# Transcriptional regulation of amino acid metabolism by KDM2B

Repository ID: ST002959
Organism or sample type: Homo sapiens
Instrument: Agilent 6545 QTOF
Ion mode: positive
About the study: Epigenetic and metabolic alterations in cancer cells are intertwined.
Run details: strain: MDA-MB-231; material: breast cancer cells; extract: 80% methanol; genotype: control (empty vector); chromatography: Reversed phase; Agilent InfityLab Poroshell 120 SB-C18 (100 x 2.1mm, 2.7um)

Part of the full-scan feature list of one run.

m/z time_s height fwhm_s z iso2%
318.227 783 2.1e5 13 - -
255.158 783 1.8e5 6 - -
193.158 783 1.6e5 7 - -
273.253 784 1.2e6 6 1 -
305.279 784 5.6e5 6 - -
243.195 784 4.7e5 6 - -
283.201 784 2.4e5 4 - -
203.106 784 2.3e5 7 - -
257.221 785 5.2e5 5 - -
265.142 785 3.3e5 6 - -
114.055 785 2.6e5 15 - -
270.206 786 3.5e5 4 - -
134.996 786 3.4e5 17 - -
475.968 786 1.9e5 4 3 -
713.449 786 3.7e5 4 2 -
133.079 787 1.1e6 13 - -
450.269 787 5.3e5 3 - -
420.318 787 3.3e5 4 - -
706.441 788 4.7e5 4 2 -
144.065 788 2.0e5 335 - -
310.164 789 3.1e5 5 - -
163.132 789 2.3e5 18 - -
223.619 790 3.9e5 4 2 -
251.733 790 2.7e5 5 2 -
503.201 790 2.3e5 6 - -
460.212 790 2.3e5 5 - -
794.551 790 1.8e5 3 - -
407.300 791 1.2e6 6 - -
435.332 791 7.6e5 6 - -
475.364 791 6.6e5 6 - -
291.192 791 5.9e5 5 - -
476.183 791 2.8e5 4 - -
361.232 791 2.8e5 6 - -
824.600 791 2.5e5 3 - -
1171.820 791 2.5e5 3 1 -
826.580 791 8.6e5 5 1 19
773.492 791 6.4e5 4 1 19
437.310 791 6.3e5 6 1 -
414.214 791 3.6e5 6 - -
447.333 791 2.1e5 5 - -
453.333 792 6.3e5 7 1 -
230.211 792 3.2e5 4 - -
257.174 792 2.7e5 7 - -
166.984 792 2.3e5 5 - -
520.228 792 1.7e5 8 - -
268.103 792 1.7e5 9 - -
616.478 793 1.6e5 6 - -
271.190 793 4.0e5 5 - -
166.086 794 2.3e5 97 - -
315.264 794 1.9e5 6 - -
302.232 795 3.5e5 7 1 -
173.028 795 2.0e5 20 - -
253.179 795 1.8e5 5 - -
153.091 795 1.7e5 7 - -
442.337 795 1.7e5 11 - -
243.195 795 1.6e5 14 - -
177.127 795 4.3e5 5 - -
114.091 795 2.7e5 20 - -
464.373 795 2.6e5 30 - -
304.211 795 2.3e5 8 - -
266.138 795 1.8e5 5 - -
212.183 795 1.7e5 7 - -
219.158 796 7.0e5 5 - -
185.153 796 2.3e5 46 - -
264.216 796 1.8e5 5 - -
236.185 797 4.2e5 5 - -
111.080 797 2.0e5 54 - -
335.090 798 1.1e6 5 1 -
195.137 798 4.4e5 6 1 -
135.080 798 3.0e5 10 - -
213.148 798 2.8e5 15 - -
230.174 798 2.4e5 6 - -
167.143 798 2.3e5 8 - -
227.163 798 1.9e5 6 - -
217.143 798 4.2e5 6 - -
234.169 798 2.4e5 5 - -
309.180 798 2.3e5 4 - -
276.216 798 1.7e5 4 - -
248.185 799 1.4e6 4 1 -
259.190 799 1.2e6 5 1 3
231.158 799 7.1e5 4 - -
245.174 799 5.5e5 4 - -
253.140 799 2.2e5 3 - -
343.187 800 4.5e5 5 - -
841.480 800 4.4e5 5 1 41
134.996 800 3.5e5 26 - -
325.200 800 1.6e5 23 - -
427.266 800 1.2e6 4 2 -
853.525 800 4.9e5 4 1 14
242.211 800 3.1e5 6 - -
350.102 801 1.4e6 5 1 -
314.305 801 3.3e5 4 1 -
269.211 801 2.1e5 17 - -
303.179 801 1.8e5 5 - -
289.248 802 6.8e5 11 - -
245.194 802 4.5e5 4 - -
165.127 802 4.1e5 6 - -
374.063 802 2.6e5 7 - -
372.066 802 2.5e5 7 - -
212.164 802 2.5e5 4 - -
287.221 802 2.2e5 12 - -
266.138 802 1.6e5 4 - -
172.169 802 1.0e6 3 1 -
327.007 802 1.0e6 8 1 95
331.001 802 3.7e5 8 - -
224.062 802 1.6e5 25 - -
223.063 803 1.1e6 27 - -
262.200 803 2.9e5 6 - -
313.179 803 2.5e5 4 - -
331.190 803 2.0e5 5 - -
274.200 805 1.9e5 6 - -
167.106 805 1.6e5 6 - -
229.143 805 3.0e5 4 - -
246.169 805 2.9e5 6 - -
163.112 805 2.9e5 4 - -
169.086 806 2.4e5 359 - -
267.195 806 1.6e5 4 - -
302.232 807 3.4e5 11 - -
320.206 807 2.8e5 13 - -
233.174 807 1.8e5 5 - -
327.180 807 1.6e5 5 - -
153.127 808 5.9e5 6 1 -
188.164 808 3.6e5 4 - -
97.065 808 2.6e5 378 - -
235.168 808 2.1e5 44 - -
172.152 809 5.4e5 43 - -
463.296 809 3.1e5 7 2 -
378.211 809 1.8e5 5 - -
240.195 810 5.0e5 5 - -
242.211 810 5.6e5 6 - -
258.169 810 3.4e5 4 - -
277.179 811 2.2e5 6 - -
114.055 812 2.6e5 4 - -
426.277 812 4.2e5 4 2 -
232.190 812 2.8e5 16 - -
310.201 812 2.4e5 8 - -
243.195 812 1.6e5 9 - -
286.200 813 1.7e5 7 - -
255.242 814 1.4e6 10 1 -
217.122 814 1.3e6 8 1 -
264.195 814 1.7e5 6 - -
423.107 814 1.6e5 6 1 -
219.138 815 6.9e5 6 1 -
236.164 815 5.5e5 3 - -
206.190 815 2.3e5 6 - -
267.268 815 1.7e5 7 - -
183.138 815 1.2e6 5 1 -
792.498 815 7.4e5 5 2 -
300.325 815 6.6e5 4 1 -
251.127 815 5.4e5 4 1 -
528.666 815 4.8e5 5 3 -
215.164 815 2.6e5 12 - -
137.132 815 2.4e5 13 - -
532.264 815 2.1e5 6 1 -
487.206 816 6.9e5 6 1 -
785.488 816 6.6e5 4 2 -
504.232 816 5.8e5 6 1 -
523.995 816 1.9e5 4 3 -
399.128 817 1.6e5 50 - -
821.537 817 3.3e5 4 1 12
163.132 817 2.1e5 13 - -
286.274 817 1.9e5 6 - -
177.007 817 1.7e5 103 - -
173.029 818 1.8e5 111 - -
293.174 819 2.9e5 6 - -
328.211 819 2.7e5 6 - -
181.158 819 2.1e5 4 - -
234.206 819 2.1e5 4 - -
354.226 819 1.9e5 4 - -
333.167 819 1.9e5 4 - -
227.127 819 1.8e5 4 - -
285.205 819 4.3e5 6 - -
267.194 819 4.3e5 6 - -
302.232 819 4.0e5 6 1 -
255.122 819 3.1e5 4 - -
209.116 819 2.0e5 4 - -
133.079 820 1.1e6 112 - -
294.227 820 2.3e5 4 - -
513.991 820 2.2e5 4 3 -
239.127 820 2.2e5 23 - -
235.168 820 2.1e5 23 - -
223.168 820 1.6e5 44 - -
770.483 821 3.2e5 4 2 -
114.091 821 2.6e5 25 - -
237.111 822 2.9e5 7 1 -
195.101 822 1.8e5 6 - -
207.137 823 5.9e5 5 1 -
193.122 823 3.7e5 6 - -
246.152 823 2.3e5 4 - -
349.106 824 3.1e5 4 1 -
239.200 824 2.8e5 6 - -
283.262 824 1.7e5 56 - -
240.195 825 6.3e5 4 - -
318.280 825 4.3e5 4 1 -
303.263 825 3.3e5 4 - -
163.132 826 2.1e5 69 - -
166.985 827 3.3e5 32 - -
415.210 827 1.6e5 4 - -
925.583 827 3.9e5 5 1 18
432.237 827 2.1e5 4 - -
